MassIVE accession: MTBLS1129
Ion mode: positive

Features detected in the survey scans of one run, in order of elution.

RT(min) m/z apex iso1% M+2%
2.25 451.014 6.6e3 24 -
2.25 415.019 6.4e3 - -
2.25 191.029 6.2e3 - -
2.25 420.257 6.1e3 - -
2.25 282.982 5.6e3 - -
2.25 90.525 5.5e3 - -
2.25 208.556 5.3e3 - -
2.25 531.045 5.1e3 - -
2.25 328.001 5.0e3 - -
2.25 398.092 4.9e3 - -
2.25 250.054 4.8e3 - -
2.25 152.041 4.2e3 - -
2.25 501.096 3.8e3 - -
2.26 258.041 2.2e4 - -
2.26 113.523 2.0e4 - -
2.26 499.097 1.9e4 - -
2.26 167.007 1.8e4 - -
2.26 122.529 1.4e4 - -
2.26 350.044 1.4e4 - -
2.26 346.035 1.1e4 - -
2.26 387.029 9.9e3 14 -
2.26 231.017 8.8e3 - -
2.26 111.044 8.5e3 - -
2.26 129.053 7.7e3 - -
2.26 342.054 7.0e3 37 -
2.26 553.022 6.9e3 21 -
2.26 399.035 6.5e3 - -
2.26 213.008 5.8e3 - -
2.26 194.017 5.6e3 19 -
2.26 175.044 5.1e3 - -
2.26 199.550 4.5e3 - -
2.26 192.050 4.5e3 - -
2.26 99.526 4.3e3 - -
2.26 375.031 4.3e3 - -
2.26 371.050 4.2e3 - -
2.26 521.084 3.7e3 - -
2.26 434.056 3.5e3 53 -
2.26 101.059 3.1e3 - -
2.26 229.155 1.8e4 - -
2.26 391.228 7.2e3 61 -
2.26 270.191 5.2e3 - -
2.26 253.001 4.0e3 - -
2.27 309.694 4.8e3 31 -
2.27 286.975 3.7e3 - -
2.27 294.012 3.7e3 - -
2.27 312.025 3.4e3 - -
2.27 449.218 3.3e3 53 -
2.27 304.111 4.5e3 - -
2.27 318.175 4.4e3 71 -
2.28 326.095 8.8e3 - -
2.28 476.764 6.0e3 - -
2.28 477.258 3.2e3 - -
2.28 167.013 1.6e4 - -
2.28 349.700 3.3e3 - -
2.28 493.269 3.1e3 56 -
2.29 366.190 1.3e4 53 -
2.29 272.936 5.6e3 - -
2.29 349.448 4.3e3 - -
2.29 239.149 7.7e3 - -
2.29 557.787 5.1e3 76 -
2.29 220.026 4.4e3 - -
2.29 360.022 3.5e3 - -
2.29 503.620 3.2e3 - -
2.29 255.010 3.0e3 - -
2.30 136.062 1.2e4 - -
2.30 272.933 6.4e3 - -
2.30 257.975 5.3e3 - -
2.30 236.999 4.9e3 - -
2.30 320.078 4.5e3 - -
2.30 341.710 3.6e3 42 -
2.30 101.950 3.4e3 - -
2.30 408.732 1.3e4 39 -
2.30 184.002 1.1e4 - -
2.30 255.942 1.1e4 - -
2.30 273.955 7.1e3 - -
2.30 375.184 6.9e3 - -
2.30 290.944 5.9e3 - -
2.30 232.927 5.2e3 - -
2.30 230.141 4.5e3 - -
2.30 218.974 4.3e3 - -
2.30 398.720 4.0e3 46 -
2.30 198.939 3.8e3 - -
2.31 318.167 5.2e3 - -
2.31 187.067 3.6e3 - -
2.31 168.024 3.4e3 - -
2.31 355.057 3.1e3 - -
2.31 346.860 1.7e4 53 -
2.31 81.520 6.1e3 - -
2.31 519.785 5.2e3 62 -
2.32 334.140 3.5e3 - -
2.32 148.112 2.0e4 13 -
2.32 229.155 9.8e3 - -
2.32 346.221 8.8e3 - -
2.32 276.069 6.3e3 - -
2.32 391.010 3.9e3 - -
2.32 348.177 3.0e3 - -
2.33 243.184 1.2e4 - -
2.33 458.116 1.1e4 61 -
2.33 302.081 1.0e4 - -
2.33 531.086 8.9e3 34 -
2.33 337.102 5.2e3 52 -
2.33 724.718 4.5e3 - -
2.33 725.724 4.3e3 68 -
2.33 308.023 3.7e3 - -
2.33 451.130 3.7e3 - -
2.33 453.140 3.4e3 - -
2.33 300.039 3.3e3 - -
2.33 375.036 3.0e3 31 -
2.33 146.342 2.1e4 - -
2.33 651.222 1.9e4 39 -
2.33 345.088 1.7e4 42 -
2.33 141.057 1.6e4 - -
2.33 273.071 1.5e4 23 -
2.33 431.155 1.5e4 31 19
2.33 341.012 1.5e4 14 -
2.33 545.103 1.4e4 24 -
2.33 140.048 1.3e4 - -
2.33 190.848 1.3e4 - -
2.33 681.185 1.2e4 91 -
2.33 568.153 1.2e4 - -
2.33 635.246 1.1e4 50 30
2.33 469.115 1.1e4 27 -
2.33 673.195 9.9e3 62 -
2.33 191.629 9.6e3 - -
2.33 689.668 9.3e3 - -
2.33 560.162 8.9e3 80 -
2.33 89.038 8.7e3 - -
2.33 134.059 8.6e3 - -
2.33 463.108 7.8e3 25 -
2.33 161.077 6.0e3 - -
2.33 583.049 6.0e3 - -
2.33 707.181 5.7e3 - -
2.33 395.559 5.6e3 34 -
2.33 447.349 5.4e3 - -
2.33 127.053 5.1e3 - -
2.33 249.059 5.0e3 - -
2.33 474.096 5.0e3 - -
2.33 915.241 4.7e3 - -
2.33 548.077 4.2e3 - -
2.33 272.561 4.0e3 - -
2.33 670.191 3.9e3 70 -
2.33 666.192 3.8e3 - -
2.33 697.154 3.7e3 72 -
2.33 825.079 3.6e3 - -
2.33 224.069 3.5e3 - -
2.34 252.048 7.8e3 25 -
2.34 229.152 7.4e3 - -
2.34 387.063 5.0e3 34 -
2.34 470.336 4.1e3 - -
2.34 305.020 3.9e3 - -
2.34 515.111 3.7e3 - -
2.34 407.171 3.6e3 - -
2.34 357.022 3.5e3 - -
2.34 373.000 1.2e4 18 -
2.34 379.077 4.8e3 - -
2.34 157.076 4.5e3 - -
2.34 193.519 4.3e3 - -
2.34 142.539 4.2e3 - -
2.34 122.025 3.4e3 - -
2.34 389.988 3.1e3 - -
2.35 261.143 1.7e4 - -
2.35 311.029 4.4e3 - -
2.35 366.186 5.8e3 - -
2.35 326.142 3.6e3 - -
2.35 613.327 3.2e3 30 -
2.36 274.127 5.2e3 - -
2.38 110.008 1.8e4 - -
2.38 577.259 9.3e3 28 -
2.38 441.331 7.3e3 26 -
2.38 297.170 3.9e3 42 -
2.38 445.200 3.2e3 - -
2.38 302.196 3.2e3 - -
2.38 114.091 2.0e4 - -
2.38 221.169 6.2e3 - -
2.39 169.045 4.4e3 - -
2.39 417.877 3.6e3 97 -
2.39 375.133 3.2e3 - -
2.39 438.255 1.4e4 47 -
2.39 292.506 1.1e4 45 -
2.39 351.729 1.0e4 42 -
2.39 419.560 7.0e3 78 -
2.39 195.965 3.2e3 - -
2.39 255.010 3.0e3 - -
2.40 413.140 7.4e3 - -
2.40 236.073 4.8e3 - -
2.40 218.974 4.7e3 - -
2.40 79.018 3.8e3 - -
2.40 414.229 5.3e3 78 -
2.40 257.979 5.1e3 - -
2.41 215.093 5.7e3 - -
2.41 474.597 3.8e3 78 -
2.41 393.227 3.7e3 - -
2.41 211.108 3.2e3 - -
2.42 448.571 8.5e3 72 -
2.42 132.100 6.2e3 - -
2.42 244.117 5.4e3 - -
2.42 390.185 3.7e3 - -
2.42 299.092 3.6e3 - -
2.42 239.069 3.3e3 - -
2.42 439.183 9.6e3 - -
2.42 442.562 5.4e3 66 -
2.42 202.013 5.2e3 - -
2.42 362.190 3.9e3 - -
2.42 395.964 3.2e3 - -
2.43 203.035 3.2e3 - -
2.43 395.720 3.2e3 - -
2.43 288.169 1.3e4 32 -
2.43 185.022 6.5e3 - -
2.43 160.074 4.8e3 - -
2.43 321.128 3.7e3 - -
2.44 283.175 1.9e4 - -
2.44 375.222 5.7e3 21 -
2.44 464.568 5.1e3 113 -
2.44 377.654 4.6e3 56 -
2.44 195.961 3.1e3 - -
2.44 300.200 3.1e3 - -
2.44 627.328 9.5e3 63 -
2.44 343.199 5.0e3 - -
2.44 431.205 4.7e3 56 -
2.45 255.010 3.1e3 - -
2.45 316.210 1.2e4 20 -
2.45 218.977 4.9e3 - -
2.45 274.965 3.3e3 - -
2.46 458.552 5.8e3 64 -
2.46 129.978 4.8e3 - -
2.46 406.553 3.4e3 71 -
2.46 290.945 6.1e3 - -
2.46 118.122 6.0e3 - -
2.46 434.874 4.4e3 65 -
2.47 239.966 6.5e3 - -
2.47 352.694 3.3e3 - -
2.47 359.167 3.2e3 - -
2.48 301.119 5.4e3 - -
2.48 415.218 3.7e3 - -
2.48 371.222 6.5e3 38 -
2.48 494.625 6.1e3 80 -
2.48 371.470 4.6e3 - -
2.48 570.293 4.5e3 72 -
2.49 70.012 5.3e3 - -
2.49 570.543 4.0e3 - -
2.49 509.554 3.4e3 - -
2.49 255.942 1.2e4 - -
2.49 384.771 4.4e3 51 -
2.49 288.174 3.2e3 - -
2.50 461.924 4.4e3 - -
2.51 561.217 1.7e4 25 -
2.51 300.085 9.2e3 29 -
2.51 344.180 6.5e3 - -
2.51 247.144 5.5e3 - -
2.51 126.990 5.3e3 - -
2.51 208.096 3.9e3 - -
2.51 257.975 5.7e3 - -
2.51 218.977 4.4e3 - -
2.52 198.938 1.8e4 - -
2.52 318.877 1.4e4 - -
2.52 188.919 1.4e4 - -
2.52 88.021 1.1e4 - -
2.52 231.907 1.1e4 - -
2.52 273.955 9.7e3 - -
2.52 120.080 9.4e3 - -
2.52 77.038 6.4e3 - -
2.52 100.110 6.1e3 - -
2.52 229.143 3.5e3 - -
2.52 585.373 1.1e4 34 -
2.52 391.725 6.7e3 46 -
2.52 118.064 6.5e3 - -
2.52 293.191 4.2e3 35 -
2.52 487.766 3.7e3 - -
2.52 112.005 3.0e3 - -
2.53 364.221 1.6e4 44 -
2.53 392.679 1.1e4 - -
2.53 392.929 8.3e3 - -
2.53 765.371 9.3e3 86 -
2.53 166.086 4.7e3 - -
2.53 523.903 4.1e3 - -
2.54 396.874 1.3e4 59 -
2.54 195.960 3.1e3 - -
2.54 268.154 1.9e4 - -
2.54 360.191 1.1e4 43 -
2.54 528.787 6.0e3 52 -
2.54 400.702 4.0e3 - -
2.54 263.138 3.3e3 - -
2.55 130.157 1.0e4 - -
2.55 257.979 5.0e3 - -
2.55 507.286 4.3e3 - -
2.55 656.321 4.0e3 65 -
2.55 478.776 3.5e3 - -
2.56 344.226 1.9e4 - -
2.56 374.206 7.3e3 35 -
2.56 384.235 6.9e3 38 -
2.56 365.158 4.2e3 - -
2.56 147.035 4.1e3 - -
2.56 481.224 6.1e3 52 -
2.57 519.247 5.4e3 51 -
2.57 566.731 4.0e3 - -
2.57 544.886 3.8e3 - -
2.57 415.560 3.5e3 58 -
2.57 378.158 1.0e4 - -
2.57 544.689 5.8e3 - -
2.58 463.912 1.2e4 69 -
2.58 209.952 9.6e3 - -
2.58 358.200 9.1e3 - -
2.58 491.751 7.7e3 - -
2.58 250.980 6.8e3 - -
2.58 339.911 5.9e3 - -
2.58 215.969 4.7e3 - -
2.58 544.487 4.4e3 - -
2.58 105.480 4.4e3 - -
2.58 190.979 4.1e3 - -
2.58 523.277 3.1e3 - -
2.58 134.999 8.7e3 - -
2.58 279.092 6.8e3 - -
2.58 111.983 5.8e3 - -
2.58 114.484 4.1e3 - -
2.58 403.196 4.0e3 - -
2.58 434.245 3.8e3 - -
2.58 404.246 3.3e3 66 -
2.58 176.974 3.2e3 - -
2.58 357.919 3.1e3 - -
2.59 471.596 1.2e4 79 -
2.59 246.170 9.6e3 - -
2.59 429.917 4.2e3 - -
2.59 241.979 3.2e3 - -
2.59 451.049 4.1e3 - -
2.59 450.849 3.9e3 - -
2.59 583.282 3.6e3 - -
2.59 563.556 3.6e3 - -
2.59 295.164 3.6e3 - -
2.59 255.010 3.5e3 - -
2.60 456.233 1.4e4 51 -
2.60 144.101 6.3e3 - -
2.60 236.999 5.1e3 - -
2.60 554.766 4.8e3 - -
2.60 287.090 3.8e3 - -
2.60 212.087 4.7e3 - -
2.60 446.262 3.3e3 - -
2.61 547.179 6.6e3 - -
2.61 372.955 3.5e3 - -
2.61 352.206 3.3e3 - -
2.61 496.601 3.3e3 100 -
2.61 372.702 5.6e3 36 -
2.62 608.309 9.7e3 65 -
2.62 543.261 8.6e3 50 -
2.62 202.015 4.0e3 - -
2.62 399.521 3.8e3 - -
2.62 663.380 1.1e4 71 -
2.62 455.239 9.7e3 61 -
2.62 341.931 4.7e3 - -
2.62 434.236 3.7e3 - -
2.62 418.912 3.6e3 75 -
2.63 383.899 1.3e4 - -
2.63 181.097 7.8e3 - -
2.63 384.228 6.9e3 - -
2.63 575.341 4.7e3 66 -
2.63 354.235 3.3e3 - -
2.63 285.203 1.6e4 - -
2.63 255.942 1.3e4 - -
2.63 154.990 5.1e3 - -
2.63 217.098 4.0e3 - -
2.63 470.333 3.9e3 - -
2.64 218.974 4.2e3 - -
2.64 500.936 4.1e3 - -
2.64 483.938 6.9e3 78 -
2.64 530.291 6.5e3 - -
2.64 363.206 6.1e3 40 -
2.64 725.398 5.9e3 74 -
2.64 530.043 5.2e3 77 -
2.64 236.995 5.0e3 - -
2.64 424.434 5.0e3 - -
2.64 363.457 4.8e3 - -
2.64 566.982 4.6e3 94 -
2.65 432.224 7.0e3 - -
2.65 273.955 6.7e3 - -
2.65 424.637 3.5e3 - -
2.65 564.971 3.2e3 - -
2.65 510.800 3.1e3 71 -
2.65 762.058 5.1e3 150 -
2.65 177.138 4.8e3 - -
2.66 371.227 1.4e4 - -
2.66 160.986 1.2e4 - -
2.66 231.907 5.6e3 - -
2.66 362.238 4.4e3 - -
2.66 409.181 3.9e3 - -
2.67 253.118 7.8e3 - -
2.67 398.735 7.1e3 48 -
2.67 575.804 3.6e3 - -
2.67 575.555 3.0e3 - -
2.67 278.027 3.0e3 - -
2.68 218.148 6.8e3 - -
2.68 202.011 4.7e3 - -
2.68 272.186 9.7e3 - -
2.68 330.697 5.9e3 41 -
2.68 433.195 5.5e3 52 -
2.68 399.127 5.3e3 20 -
2.68 497.769 4.2e3 77 -
2.68 498.019 4.1e3 - -
2.68 336.193 4.1e3 - -
2.69 377.145 1.8e4 - -
2.69 333.144 1.3e4 - -
2.69 417.705 7.8e3 - -
